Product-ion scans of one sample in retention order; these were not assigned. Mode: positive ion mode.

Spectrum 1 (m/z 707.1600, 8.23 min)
Mz <- c(147.0689, 189.0578, 194.9930, 215.1787, 223.0656, 224.0655, 225.0599, 227.0523, 267.0043, 269.0142, 281.0221, 281.0537, 286.9979, 300.0563, 356.0732, 357.0744, 361.0164, 390.2486, 492.3786, 495.8251, 615.5214, 637.4554, 661.4617, 663.9160, 705.4717, 705.5157, 705.6514, 707.1644)
abundance <- c(12, 10, 10, 8, 8, 12, 9, 8, 13, 8, 9, 8, 10, 19, 9, 17, 12, 9, 8, 9, 8, 9, 11, 8, 12, 9, 12, 100)

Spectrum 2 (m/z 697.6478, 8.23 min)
Mz <- c(97.9429, 117.0776, 149.1107, 157.1242, 172.1026, 207.0370, 208.1195, 223.0598, 223.0804, 225.0498, 227.0286, 262.8576, 277.1683, 281.0519, 285.0092, 297.0908, 299.0611, 333.8624, 341.0174, 355.0643, 360.3221, 361.3355, 385.2047, 409.2854, 413.2491, 633.4767, 694.4630, 695.6730)
abundance <- c(17, 16, 14, 17, 14, 15, 15, 31, 28, 14, 13, 17, 13, 22, 32, 15, 22, 15, 14, 13, 100, 20, 14, 13, 13, 15, 13, 13)

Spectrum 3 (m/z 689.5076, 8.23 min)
Mz <- c(117.0882, 174.0875, 179.1448, 184.0261, 208.1166, 252.1017, 287.1443, 292.8793, 313.1411, 340.2203, 356.0732, 365.1517, 376.2878, 447.3076, 459.3553, 563.5682, 610.4956, 621.4285, 623.8104, 646.4570, 675.3654, 683.0320, 686.4354, 687.1110, 687.4432, 687.4517, 687.7791, 689.5159)
abundance <- c(12, 12, 12, 13, 15, 13, 14, 13, 12, 14, 13, 16, 12, 11, 14, 13, 13, 12, 13, 12, 13, 12, 39, 13, 17, 17, 14, 100)

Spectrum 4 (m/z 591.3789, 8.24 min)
Mz <- c(125.1168, 137.0586, 149.0613, 167.0714, 175.0406, 175.1132, 193.0457, 211.0579, 213.0769, 213.1108, 245.1411, 306.1750, 335.2021, 351.1343, 369.1604, 421.2579, 473.2764, 479.2599, 480.2629, 481.2695, 481.3040, 482.2668, 533.3892, 535.3204, 536.3288, 589.3950, 589.4283, 591.3831)
abundance <- c(9, 12, 17, 17, 11, 10, 12, 14, 17, 11, 11, 10, 10, 10, 10, 10, 9, 18, 21, 27, 13, 15, 14, 12, 11, 9, 16, 100)

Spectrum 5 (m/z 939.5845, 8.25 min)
Mz <- c(197.9671, 202.0910, 210.0709, 219.1728, 220.1733, 226.9618, 245.1536, 301.1733, 386.2094, 415.1703, 416.2162, 471.2996, 473.2547, 527.2925, 631.4042, 632.3973, 641.4251, 661.4072, 662.3987, 677.3377, 720.5921, 829.8394, 840.9363, 849.5815, 880.3591, 931.7092, 937.5589, 939.5933)
abundance <- c(1, 1, 1, 6, 3, 1, 2, 2, 1, 3, 1, 2, 1, 2, 3, 1, 2, 4, 3, 2, 2, 1, 1, 1, 1, 2, 2, 100)

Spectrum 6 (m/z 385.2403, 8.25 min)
Mz <- c(89.0145, 102.0131, 118.9667, 120.9663, 135.1044, 137.0197, 139.1621, 148.8289, 158.9608, 160.9948, 161.9965, 162.9860, 173.1277, 184.1206, 184.8884, 231.0865, 231.1047, 235.1086, 235.7622, 273.1201, 274.1245, 275.1118, 287.2591, 300.1416, 322.3334, 325.3277, 365.1898, 367.1512)
abundance <- c(10, 58, 25, 10, 9, 8, 11, 7, 8, 80, 10, 9, 9, 8, 8, 12, 8, 9, 9, 100, 10, 8, 8, 8, 12, 9, 9, 9)

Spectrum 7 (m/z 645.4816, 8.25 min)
Mz <- c(117.0947, 122.1051, 132.9866, 138.8571, 139.1058, 147.1148, 211.1223, 229.0988, 309.1878, 312.3336, 360.3261, 361.7103, 441.2958, 443.2715, 517.3176, 527.6403, 535.2939, 541.4545, 559.4180, 606.3319, 611.6808, 634.0781, 641.9056, 641.9429, 642.3848, 643.4261, 643.9647, 645.4897)
abundance <- c(10, 13, 10, 10, 13, 9, 9, 13, 11, 10, 9, 10, 9, 8, 9, 10, 8, 11, 12, 11, 9, 11, 9, 9, 11, 13, 13, 100)

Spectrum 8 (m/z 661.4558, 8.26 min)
Mz <- c(115.0789, 161.0575, 179.0721, 189.0566, 225.0775, 268.1602, 301.8786, 307.1160, 335.2641, 341.0211, 377.1933, 401.1801, 443.3176, 495.2574, 529.3287, 547.3198, 548.3633, 550.3298, 577.4498, 594.4082, 602.4235, 603.4500, 630.0800, 658.0774, 658.3923, 658.5093, 659.4761, 661.4576)
abundance <- c(26, 44, 53, 22, 77, 18, 24, 18, 18, 18, 33, 18, 18, 45, 21, 18, 21, 32, 27, 19, 19, 18, 19, 24, 21, 27, 43, 100)

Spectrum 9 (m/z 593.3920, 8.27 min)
Mz <- c(99.0414, 135.1116, 143.0802, 151.0764, 153.0546, 163.1566, 165.0971, 167.0688, 175.0341, 180.9586, 193.0529, 196.0761, 203.1765, 212.0626, 213.0815, 217.1633, 229.0751, 254.1543, 307.1167, 479.2599, 481.2740, 482.2961, 533.3743, 550.2677, 590.3917, 591.3821, 591.5111, 593.3988)
abundance <- c(13, 12, 12, 12, 12, 14, 14, 22, 13, 12, 49, 12, 13, 14, 61, 13, 16, 14, 12, 22, 31, 14, 20, 12, 16, 91, 13, 100)

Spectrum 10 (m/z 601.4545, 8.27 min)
Mz <- c(98.9859, 117.0842, 161.1291, 184.8903, 186.0951, 231.0162, 276.1534, 309.1360, 322.1673, 328.1604, 329.1692, 332.9509, 360.2098, 373.3448, 393.2277, 421.2456, 434.2713, 518.3469, 526.7914, 527.3351, 537.2354, 541.4492, 551.7487, 551.8095, 568.3282, 599.1501, 599.4473, 601.4630)
abundance <- c(6, 7, 6, 12, 6, 6, 7, 6, 6, 24, 9, 6, 6, 7, 7, 7, 6, 6, 6, 7, 6, 6, 7, 6, 6, 7, 10, 100)

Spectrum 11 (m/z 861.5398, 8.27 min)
Mz <- c(107.0488, 137.1039, 149.0613, 159.0788, 219.2007, 251.1456, 259.1513, 304.1190, 307.0853, 321.1367, 321.1631, 343.2160, 360.1796, 415.1732, 434.2464, 471.2296, 472.2405, 494.2807, 512.2834, 515.3287, 527.2935, 563.2410, 628.3737, 637.3112, 740.5050, 765.4841, 771.5038, 859.5173)
abundance <- c(30, 31, 50, 30, 32, 34, 32, 28, 29, 62, 37, 32, 29, 68, 31, 100, 43, 37, 28, 30, 66, 55, 39, 29, 48, 36, 35, 40)

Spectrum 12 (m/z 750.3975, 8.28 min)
Mz <- c(114.9617, 221.9557, 233.0810, 243.1357, 298.1422, 315.0523, 376.8797, 384.2292, 432.0551, 488.1710, 524.3502, 567.3559, 583.4258, 631.4059, 647.4052, 649.5796, 653.3071, 693.3386, 693.3470, 694.3353, 695.3432, 696.3502, 709.3729, 710.3760, 711.3790, 711.4519, 712.3745, 747.4958)
abundance <- c(7, 7, 6, 6, 6, 7, 7, 6, 7, 6, 7, 7, 6, 6, 7, 6, 12, 10, 10, 8, 10, 8, 100, 51, 45, 8, 14, 8)

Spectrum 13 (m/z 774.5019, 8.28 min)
Mz <- c(124.0862, 158.9737, 159.0992, 167.0927, 214.0945, 219.1034, 242.1541, 249.1107, 258.1393, 260.1663, 288.1576, 298.1402, 300.1423, 302.1732, 303.1428, 310.1609, 319.1189, 360.2513, 374.8731, 382.2930, 418.0219, 441.3051, 523.3799, 552.3613, 715.5428, 772.0248, 772.4989, 774.5028)
abundance <- c(21, 23, 27, 27, 25, 22, 23, 23, 22, 40, 47, 23, 21, 21, 21, 23, 21, 24, 31, 23, 21, 21, 22, 29, 26, 27, 69, 100)

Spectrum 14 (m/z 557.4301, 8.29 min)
Mz <- c(84.9533, 95.0785, 115.0214, 127.0434, 135.0027, 197.1839, 208.0250, 219.2152, 235.9091, 248.8889, 255.0527, 268.8552, 269.1326, 313.2789, 320.2182, 327.3127, 346.7980, 468.3062, 474.8716, 490.8038, 518.8313, 522.3417, 549.5997, 554.3553, 554.8897, 555.4303, 555.4832, 555.8700)
abundance <- c(42, 43, 50, 46, 50, 46, 48, 51, 45, 54, 60, 54, 55, 49, 50, 42, 43, 45, 57, 54, 50, 57, 43, 100, 71, 50, 63, 61)

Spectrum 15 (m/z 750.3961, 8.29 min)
Mz <- c(209.1490, 267.9845, 287.0840, 293.1727, 311.3022, 316.0681, 319.0475, 331.1502, 370.8680, 385.0411, 413.2753, 420.0669, 447.1582, 456.2216, 491.1919, 503.1654, 631.5353, 655.3161, 693.3354, 694.3504, 695.3474, 696.3515, 709.3830, 710.3919, 711.3852, 712.3837, 713.3713, 713.4074)
abundance <- c(8, 6, 6, 6, 9, 6, 6, 7, 6, 7, 7, 7, 6, 7, 7, 7, 7, 10, 13, 12, 19, 15, 100, 51, 82, 15, 7, 8)

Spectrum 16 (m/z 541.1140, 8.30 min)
Mz <- c(108.0809, 117.0905, 169.0459, 169.9788, 181.0924, 184.8859, 185.8903, 195.8697, 238.1061, 242.8345, 263.0871, 281.0492, 282.2737, 283.0380, 293.2170, 300.0695, 301.0587, 302.0553, 310.8739, 318.7951, 322.1551, 324.2089, 341.2605, 364.8974, 380.3144, 423.2589, 513.6533, 541.1180)
abundance <- c(13, 13, 16, 16, 15, 16, 24, 14, 18, 13, 18, 15, 16, 13, 14, 14, 14, 16, 13, 16, 14, 13, 16, 15, 13, 18, 15, 100)

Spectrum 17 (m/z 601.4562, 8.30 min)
Mz <- c(87.0389, 158.9560, 159.1141, 171.1198, 179.0625, 181.0816, 188.1041, 193.2047, 249.1464, 276.9401, 304.1483, 322.1626, 331.2603, 336.2309, 419.2555, 421.2507, 434.2817, 463.0019, 468.3062, 484.7639, 505.3674, 539.9833, 549.5437, 599.4299, 599.5132, 599.6904, 599.8903, 601.4589)
abundance <- c(32, 29, 32, 36, 40, 32, 36, 48, 35, 30, 29, 29, 35, 34, 37, 35, 53, 29, 45, 34, 29, 41, 47, 40, 35, 31, 65, 100)

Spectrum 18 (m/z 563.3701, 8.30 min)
Mz <- c(122.0921, 135.0906, 165.0611, 223.1550, 225.1904, 226.9531, 282.2717, 285.1784, 291.8791, 309.3282, 310.3086, 326.7980, 377.3354, 392.2845, 410.2932, 411.1725, 449.2860, 450.2597, 459.3602, 522.3963, 533.8356, 538.3472, 559.8800, 560.4877, 561.3906, 561.3984, 561.7041, 563.3770)
abundance <- c(20, 24, 19, 20, 20, 19, 19, 24, 19, 21, 44, 19, 24, 18, 20, 21, 26, 18, 19, 18, 24, 24, 23, 18, 26, 52, 27, 100)

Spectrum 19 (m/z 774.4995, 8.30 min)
Mz <- c(119.9812, 123.0771, 150.0944, 200.1182, 226.1143, 231.1063, 260.1590, 270.1393, 277.1521, 290.1693, 292.1444, 306.1671, 335.1587, 407.2670, 447.2829, 479.3103, 519.2757, 538.3334, 542.3556, 543.3522, 570.6882, 602.3632, 683.9330, 714.5004, 771.4810, 771.5063, 772.4791, 772.5217)
abundance <- c(42, 44, 39, 40, 37, 69, 56, 49, 39, 51, 40, 51, 37, 52, 39, 41, 41, 43, 56, 44, 49, 42, 40, 55, 44, 55, 100, 57)

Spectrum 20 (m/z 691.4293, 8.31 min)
Mz <- c(159.0797, 161.0958, 177.0932, 187.0757, 189.0894, 205.0864, 207.1072, 223.0974, 233.0791, 251.0917, 252.0918, 261.1108, 269.1001, 308.1544, 325.1615, 464.2196, 467.1926, 519.2876, 520.2984, 578.3600, 579.3085, 580.3312, 610.4742, 631.4154, 632.4216, 688.4709, 689.5054, 691.4386)
abundance <- c(19, 16, 18, 12, 18, 66, 14, 24, 34, 90, 21, 12, 13, 10, 29, 9, 10, 40, 16, 10, 20, 15, 12, 23, 26, 21, 22, 100)

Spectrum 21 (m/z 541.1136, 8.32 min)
Mz <- c(123.1124, 129.9895, 135.1160, 136.0709, 147.0618, 149.0526, 151.0444, 221.0780, 235.0722, 267.0177, 268.9955, 281.0491, 283.2609, 284.0367, 299.0877, 301.0621, 346.9731, 353.1576, 374.8072, 383.1882, 389.6870, 401.2841, 441.2628, 526.0008, 533.5643, 538.3514, 539.2240, 539.4145)
abundance <- c(82, 76, 85, 73, 74, 69, 82, 76, 90, 69, 73, 69, 73, 84, 89, 79, 69, 73, 100, 84, 89, 74, 73, 74, 74, 85, 74, 92)

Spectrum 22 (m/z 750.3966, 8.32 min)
Mz <- c(147.9659, 190.0417, 205.0502, 219.0119, 226.9511, 310.1899, 315.0392, 316.0717, 320.0330, 329.1409, 358.2063, 375.2466, 386.1785, 387.2548, 397.1930, 462.6935, 487.1855, 489.1647, 693.3550, 694.3442, 695.3560, 696.7346, 709.3804, 710.3844, 711.3786, 712.3786, 713.3801, 729.3906)
abundance <- c(6, 5, 5, 6, 8, 5, 5, 5, 4, 4, 5, 5, 5, 4, 5, 4, 6, 6, 21, 8, 14, 6, 100, 35, 64, 25, 8, 5)

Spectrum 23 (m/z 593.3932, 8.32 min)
Mz <- c(149.0598, 151.0396, 171.1380, 178.0837, 184.8913, 187.0192, 211.0617, 213.0772, 229.2406, 235.1119, 287.1447, 368.1438, 410.2649, 411.1443, 418.9987, 419.2373, 476.2041, 479.2506, 480.2577, 532.3625, 533.3841, 554.2288, 590.3824, 590.4125, 590.4464, 591.3751, 591.8251, 593.3969)
abundance <- c(17, 18, 20, 22, 32, 19, 31, 68, 24, 17, 19, 35, 18, 19, 19, 28, 19, 43, 20, 36, 31, 18, 20, 29, 20, 100, 26, 31)

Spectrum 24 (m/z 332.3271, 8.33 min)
Mz <- c(91.0542, 121.0913, 129.9832, 133.0717, 133.9848, 184.1073, 191.9921, 194.0910, 203.1054, 211.1369, 213.1110, 213.9865, 222.1215, 231.8183, 240.2654, 250.1559, 258.1294, 290.1407, 319.1364)
abundance <- c(45, 28, 30, 30, 19, 22, 23, 23, 28, 30, 31, 24, 53, 18, 100, 23, 19, 20, 24)

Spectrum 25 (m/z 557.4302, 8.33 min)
Mz <- c(81.9479, 109.0826, 135.1160, 184.9725, 207.8672, 209.1835, 240.1775, 248.1734, 268.8421, 270.2799, 282.1513, 317.1802, 327.8531, 328.1270, 347.1613, 387.0942, 391.1185, 397.0650, 412.3518, 423.1810, 436.2474, 529.0499, 531.4745, 554.3745, 555.3763, 555.4620, 555.8465, 557.4317)
abundance <- c(16, 15, 21, 21, 17, 14, 19, 17, 17, 15, 22, 14, 17, 19, 21, 17, 15, 19, 14, 16, 17, 19, 21, 22, 24, 17, 20, 100)

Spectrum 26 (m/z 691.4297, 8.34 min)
Mz <- c(133.0987, 141.0693, 187.0777, 189.0888, 205.0853, 206.0894, 215.0723, 223.0967, 233.0801, 249.1150, 251.0907, 252.0949, 269.1042, 290.1440, 325.1677, 408.1592, 463.2374, 516.3564, 516.6801, 519.2933, 571.3898, 579.3175, 629.4474, 631.4147, 635.3586, 688.4677, 689.5164, 691.4368)
abundance <- c(10, 12, 14, 10, 36, 9, 19, 17, 29, 12, 79, 17, 40, 14, 12, 10, 11, 12, 10, 15, 13, 16, 10, 37, 13, 25, 17, 100)

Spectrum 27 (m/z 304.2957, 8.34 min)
Mz <- c(91.0048, 91.0551, 92.0636, 109.1034, 112.9982, 122.1096, 139.0848, 148.1136, 161.1289, 171.1094, 174.0877, 174.1166, 178.1235, 182.0955, 185.8913, 204.1773, 212.2357, 213.2461, 218.1144, 221.1289, 244.1669, 246.1396, 247.0741, 248.1201, 259.1248, 260.1704, 286.1371, 302.2802)
abundance <- c(19, 29, 20, 15, 20, 15, 16, 12, 19, 14, 13, 15, 11, 11, 11, 16, 100, 24, 10, 11, 4, 16, 10, 13, 13, 15, 9, 11)

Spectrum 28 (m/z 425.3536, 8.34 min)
Mz <- c(83.0343, 104.9137, 177.1606, 184.1127, 184.8859, 189.0005, 199.0216, 199.1003, 200.1464, 225.8988, 229.8799, 242.1526, 243.8436, 246.2083, 254.0366, 288.0932, 299.7007, 299.9626, 337.1950, 338.1606, 348.4270, 350.2536, 352.2269, 353.3185, 363.2453, 409.9989, 423.2097, 423.3243)
abundance <- c(70, 60, 92, 66, 81, 68, 92, 70, 96, 91, 100, 49, 59, 64, 70, 85, 53, 55, 87, 62, 72, 77, 57, 75, 75, 55, 66, 70)

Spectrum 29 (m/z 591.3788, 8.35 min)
Mz <- c(67.9803, 121.0725, 177.0626, 184.8917, 193.0558, 195.0655, 211.0578, 213.0661, 250.1905, 263.1097, 299.0533, 304.9645, 307.1143, 315.0710, 322.0622, 351.2601, 353.0491, 421.2560, 475.3055, 479.2608, 480.2590, 488.3332, 551.4366, 553.4325, 554.4631, 589.3981, 589.4888, 591.3870)
abundance <- c(21, 33, 19, 20, 25, 33, 36, 24, 20, 20, 19, 24, 22, 20, 20, 19, 27, 23, 28, 29, 31, 23, 22, 21, 21, 28, 30, 100)

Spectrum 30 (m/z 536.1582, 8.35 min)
Mz <- c(147.0641, 149.0461, 152.1619, 168.0587, 200.8707, 210.0134, 221.0836, 227.0340, 239.0915, 252.1367, 255.1627, 265.0166, 266.1760, 269.2175, 272.7988, 281.0576, 285.0070, 287.0941, 299.0567, 326.9688, 344.9685, 344.9883, 355.0649, 359.0352, 372.1570, 406.7851, 501.4212, 530.8415)
abundance <- c(26, 42, 26, 23, 24, 24, 29, 24, 46, 25, 43, 29, 28, 28, 28, 46, 43, 30, 100, 42, 32, 48, 25, 26, 32, 26, 27, 24)

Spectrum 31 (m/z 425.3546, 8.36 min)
Mz <- c(95.0900, 101.1239, 109.1010, 121.1041, 140.1357, 183.0794, 184.8882, 213.1018, 225.1421, 246.1952, 267.0496, 269.2397, 278.1663, 300.1792, 324.1544, 325.2303, 351.2480, 352.1999, 362.0884, 371.3617, 380.3717, 391.2711, 406.2585, 407.2958, 408.2869, 423.3315, 423.7207, 425.3578)
abundance <- c(10, 13, 9, 22, 11, 9, 7, 8, 9, 8, 8, 7, 8, 8, 10, 8, 9, 8, 9, 9, 9, 9, 9, 8, 7, 25, 8, 100)

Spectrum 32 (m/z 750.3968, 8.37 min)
Mz <- c(129.9903, 175.1262, 306.2268, 332.1585, 351.0787, 386.2230, 407.1656, 410.1511, 449.9799, 471.1616, 487.1717, 523.2155, 571.2338, 631.4154, 637.2688, 653.3218, 654.3024, 655.3143, 693.3490, 694.3549, 695.3474, 696.2078, 696.3533, 709.3770, 710.3796, 711.3752, 712.3798, 713.3978)
abundance <- c(2, 2, 2, 2, 4, 2, 2, 2, 2, 2, 5, 4, 4, 4, 3, 3, 6, 3, 19, 10, 6, 2, 5, 100, 36, 50, 16, 4)

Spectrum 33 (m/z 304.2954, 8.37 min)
Mz <- c(91.0527, 92.0576, 101.9541, 108.0413, 134.0812, 143.9213, 150.0965, 159.0083, 166.0646, 171.1064, 180.1317, 184.1096, 202.1275, 203.1673, 205.1409, 206.1094, 210.8040, 212.2361, 213.1425, 213.2428, 214.1112, 220.1055, 235.1174, 245.1252, 246.1336, 247.1048, 262.1221, 288.1702)
abundance <- c(16, 16, 14, 21, 14, 19, 20, 14, 23, 12, 13, 22, 20, 24, 21, 15, 10, 100, 24, 19, 14, 14, 16, 16, 29, 8, 12, 14)

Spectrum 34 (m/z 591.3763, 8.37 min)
Mz <- c(105.0684, 109.1010, 135.1134, 135.1342, 149.0522, 165.0530, 170.0173, 195.1318, 211.0625, 249.1176, 288.1972, 335.2107, 419.2294, 420.2494, 474.2910, 479.2532, 497.3680, 510.0407, 531.3535, 532.3517, 545.3481, 567.5815, 588.4296, 588.8883, 589.3508, 589.4235, 589.4774, 591.3768)
abundance <- c(31, 30, 34, 38, 29, 29, 30, 31, 54, 29, 36, 37, 63, 34, 31, 43, 33, 32, 67, 45, 41, 35, 42, 33, 44, 54, 33, 100)

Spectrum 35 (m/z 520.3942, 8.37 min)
Mz <- c(113.0297, 135.0024, 144.0240, 145.1081, 149.0987, 163.0798, 168.9238, 177.0886, 177.9186, 190.1197, 191.1095, 204.1330, 208.0851, 208.1321, 209.1139, 232.1249, 250.1436, 251.1450, 252.8699, 272.2330, 272.7423, 278.1402, 408.2708, 409.2728, 474.9008, 517.3710, 518.3683, 520.3945)
abundance <- c(16, 17, 15, 15, 40, 21, 17, 18, 16, 24, 39, 15, 18, 15, 24, 23, 100, 33, 15, 15, 16, 54, 22, 17, 16, 20, 34, 24)

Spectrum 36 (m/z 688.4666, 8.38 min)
Mz <- c(177.0902, 187.0739, 189.1277, 205.0806, 215.0682, 216.0845, 223.0976, 233.0769, 234.0862, 244.1299, 251.0886, 269.0990, 288.1263, 290.1332, 307.1484, 325.1651, 326.1642, 404.2018, 459.2692, 460.2468, 516.3329, 519.2984, 576.3671, 628.4442, 629.4752, 631.4217, 685.4279, 686.4546)
abundance <- c(17, 52, 17, 35, 21, 14, 17, 42, 24, 14, 100, 16, 18, 15, 15, 23, 14, 25, 14, 12, 14, 20, 14, 18, 14, 39, 19, 31)

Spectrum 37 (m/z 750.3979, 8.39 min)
Mz <- c(148.1159, 251.0859, 253.0615, 333.0753, 387.2113, 388.2070, 441.2885, 447.1480, 449.1342, 489.1755, 505.1812, 524.2160, 631.4225, 637.2770, 653.3082, 655.3149, 656.3225, 677.3248, 693.3466, 694.3489, 695.3470, 696.3544, 709.3761, 710.3821, 711.3749, 712.3827, 712.4835, 713.3732)
abundance <- c(3, 3, 3, 4, 3, 5, 3, 4, 3, 4, 3, 3, 6, 3, 6, 5, 3, 3, 31, 14, 11, 7, 100, 58, 59, 30, 3, 4)

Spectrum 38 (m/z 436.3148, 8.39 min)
Mz <- c(100.0798, 124.0770, 189.0003, 204.7593, 205.1554, 244.8918, 248.9990, 288.1232, 300.2657, 320.2071, 350.2055, 351.2090, 364.2319, 365.2295, 369.2036, 379.2394, 379.2705, 380.2610, 381.2586, 384.2131, 404.2759, 406.2689, 406.3176, 420.2883, 421.2999, 434.2495, 434.3449, 436.3191)
abundance <- c(4, 4, 4, 4, 4, 5, 3, 4, 4, 4, 5, 6, 9, 9, 3, 4, 3, 24, 7, 4, 4, 11, 3, 16, 8, 4, 4, 100)

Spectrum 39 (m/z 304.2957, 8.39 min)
Mz <- c(91.0551, 91.0845, 92.0558, 130.1262, 131.1636, 132.0678, 156.0781, 159.0963, 172.0086, 174.9683, 181.1136, 187.0108, 190.1615, 196.1175, 202.1192, 204.1987, 205.1839, 212.1066, 212.2360, 213.2531, 216.9546, 231.1034, 259.1341, 276.1454, 290.1606, 290.1844, 291.1549, 302.2209)
abundance <- c(20, 26, 21, 8, 9, 28, 17, 25, 25, 11, 19, 5, 19, 27, 6, 28, 20, 18, 100, 6, 11, 19, 22, 25, 19, 20, 14, 19)

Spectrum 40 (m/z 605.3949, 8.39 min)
Mz <- c(51.0559, 152.0881, 175.0263, 179.0698, 185.8884, 207.0597, 208.0649, 225.0778, 226.0781, 276.1520, 297.2864, 300.3347, 321.1360, 327.0688, 377.1940, 381.1486, 433.2602, 457.8720, 489.3117, 493.2737, 494.2837, 495.2719, 521.4952, 528.2576, 545.3675, 602.4663, 603.4043, 605.4000)
abundance <- c(7, 6, 6, 11, 5, 11, 5, 16, 8, 5, 5, 5, 7, 8, 9, 6, 5, 5, 10, 38, 15, 6, 5, 8, 11, 7, 9, 100)

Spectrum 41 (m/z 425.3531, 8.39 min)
Mz <- c(114.0882, 145.0987, 149.1325, 153.9939, 174.1505, 183.0661, 190.1513, 213.0439, 239.1512, 246.2204, 254.1949, 263.1358, 276.3471, 349.2109, 351.1589, 358.8616, 360.9989, 377.2305, 379.2394, 392.2655, 395.2264, 407.3054, 408.3008, 409.2813, 410.2886, 411.0509, 423.3233, 425.3591)
abundance <- c(12, 12, 15, 13, 18, 13, 13, 20, 12, 14, 16, 12, 20, 14, 16, 14, 12, 18, 12, 18, 17, 13, 21, 14, 13, 13, 100, 77)

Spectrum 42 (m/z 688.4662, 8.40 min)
Mz <- c(79.9144, 112.1175, 177.0835, 187.0732, 189.1399, 192.0718, 205.0827, 233.0801, 244.1363, 251.0915, 252.0893, 269.1004, 287.1443, 290.1396, 290.7610, 308.1468, 404.2033, 460.2674, 516.3288, 517.3367, 519.2939, 579.3120, 628.4445, 631.4161, 661.2313, 685.4338, 686.2712, 686.4484)
abundance <- c(17, 16, 19, 25, 15, 21, 33, 32, 30, 100, 43, 50, 17, 19, 16, 26, 19, 21, 30, 21, 16, 17, 24, 49, 16, 44, 19, 30)

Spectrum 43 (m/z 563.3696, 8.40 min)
Mz <- c(142.8942, 163.1537, 175.1474, 179.0702, 182.8992, 184.8830, 202.8924, 224.1072, 227.2047, 232.1030, 265.0824, 272.1545, 288.1435, 291.8821, 292.1236, 300.3105, 363.8331, 371.1473, 394.2734, 451.2817, 457.0929, 486.2368, 517.3175, 521.2907, 560.4163, 561.3771, 561.3929, 563.3746)
abundance <- c(11, 12, 13, 15, 13, 17, 10, 12, 12, 10, 12, 10, 11, 12, 11, 12, 13, 11, 12, 10, 12, 10, 10, 12, 12, 23, 22, 100)

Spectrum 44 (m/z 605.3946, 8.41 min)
Mz <- c(129.9876, 133.0649, 134.0701, 151.0769, 152.0775, 161.0597, 179.0696, 189.0529, 197.0813, 207.0678, 212.0461, 225.0751, 226.0765, 227.0753, 321.1344, 377.1927, 381.1514, 382.1577, 383.1404, 493.2786, 494.2776, 495.2727, 545.3824, 546.3840, 548.3936, 602.4295, 602.4651, 605.4023)
abundance <- c(4, 5, 6, 6, 5, 14, 20, 8, 8, 17, 4, 38, 11, 4, 12, 4, 13, 4, 6, 34, 6, 5, 16, 8, 4, 5, 6, 100)

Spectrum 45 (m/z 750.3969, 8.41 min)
Mz <- c(219.0912, 315.0567, 317.0489, 331.1510, 333.0714, 337.2318, 387.2137, 411.0476, 441.2739, 443.2931, 487.1789, 521.2253, 523.2173, 631.4230, 653.3231, 654.3146, 693.3494, 694.3534, 695.3458, 696.3468, 709.3802, 710.3822, 711.3787, 712.3820, 713.3881)
abundance <- c(3, 2, 2, 2, 4, 2, 2, 2, 2, 2, 3, 2, 2, 5, 5, 2, 17, 4, 15, 3, 100, 32, 41, 18, 4)

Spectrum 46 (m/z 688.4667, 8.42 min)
Mz <- c(115.0705, 129.9811, 177.0785, 177.0957, 187.0683, 194.8072, 205.0850, 215.0681, 216.1344, 235.1450, 244.1404, 251.0908, 252.1074, 262.1434, 305.1735, 308.1429, 400.9655, 407.1706, 454.9643, 480.3241, 516.3320, 517.3117, 576.3407, 626.4211, 628.4579, 685.4454, 686.4545, 688.4756)
abundance <- c(11, 11, 11, 17, 11, 12, 33, 11, 14, 12, 13, 39, 18, 20, 20, 19, 13, 13, 12, 14, 27, 14, 15, 16, 39, 45, 46, 100)

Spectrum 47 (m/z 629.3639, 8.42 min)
Mz <- c(109.1014, 133.9802, 158.9636, 177.1103, 184.8914, 235.9306, 243.9431, 246.1772, 257.1866, 265.9586, 320.1008, 326.0250, 329.2494, 340.1878, 377.8073, 400.2643, 416.4483, 440.1516, 462.5525, 497.2585, 503.2862, 507.5415, 509.3951, 563.3707, 593.4680, 626.3344, 626.4009, 629.3713)
abundance <- c(18, 16, 19, 15, 21, 19, 18, 19, 20, 16, 17, 21, 19, 19, 18, 22, 17, 17, 17, 15, 17, 15, 18, 16, 19, 19, 17, 100)

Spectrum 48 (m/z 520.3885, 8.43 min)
Mz <- c(105.0708, 131.0817, 149.0040, 149.0946, 151.1155, 161.0633, 163.1117, 176.1052, 184.8968, 190.1238, 191.1075, 207.1018, 208.0587, 208.1304, 232.1429, 233.1331, 250.1431, 250.1938, 251.1461, 278.1387, 279.1338, 296.1514, 408.2712, 463.3019, 483.3103, 517.3669, 518.3742, 520.3895)
abundance <- c(11, 15, 12, 32, 14, 18, 16, 12, 12, 17, 50, 12, 18, 25, 13, 12, 100, 12, 29, 25, 12, 17, 26, 13, 14, 14, 25, 19)

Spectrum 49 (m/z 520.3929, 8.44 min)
Mz <- c(107.0886, 119.0956, 121.0650, 149.0962, 162.0576, 163.1114, 173.0977, 175.1066, 183.0638, 185.0322, 190.1225, 191.1123, 208.0625, 208.0912, 208.1340, 209.1176, 211.1255, 221.1409, 232.1347, 250.1426, 251.1478, 278.1365, 296.1459, 408.2675, 409.2757, 447.3042, 517.3699, 517.4633)
abundance <- c(9, 12, 16, 48, 10, 14, 10, 10, 9, 9, 12, 17, 12, 9, 15, 17, 8, 8, 18, 100, 21, 27, 12, 11, 10, 9, 18, 10)

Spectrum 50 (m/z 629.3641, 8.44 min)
Mz <- c(115.0748, 116.0719, 129.9902, 135.1184, 225.0710, 226.0515, 231.0948, 235.0876, 265.9586, 298.8642, 302.1488, 320.9561, 321.2057, 361.2076, 381.0135, 383.1339, 409.2015, 425.1653, 442.2921, 583.8631, 587.4323, 613.2876, 616.4957, 621.3979, 626.1700, 626.4172, 627.4786, 627.5382)
abundance <- c(51, 47, 42, 54, 52, 47, 43, 39, 50, 45, 42, 41, 42, 39, 60, 39, 39, 47, 43, 53, 47, 65, 50, 43, 70, 100, 40, 52)

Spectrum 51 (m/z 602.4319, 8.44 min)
Mz <- c(105.0715, 133.0661, 135.0421, 151.0741, 161.0614, 163.0758, 179.0695, 180.0777, 189.0527, 197.0815, 207.0639, 208.0673, 225.0753, 226.0779, 243.0885, 321.1315, 378.1934, 381.1473, 433.2563, 434.2572, 488.3027, 489.3285, 490.3134, 493.2696, 494.2723, 545.3785, 546.3792, 600.4224)
abundance <- c(7, 9, 7, 5, 26, 8, 34, 6, 13, 7, 32, 10, 100, 11, 7, 9, 6, 7, 25, 7, 6, 10, 13, 19, 7, 41, 12, 18)

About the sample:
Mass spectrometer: maXis
This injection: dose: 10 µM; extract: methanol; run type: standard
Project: NIH Pharmacologically Active Library
MassIVE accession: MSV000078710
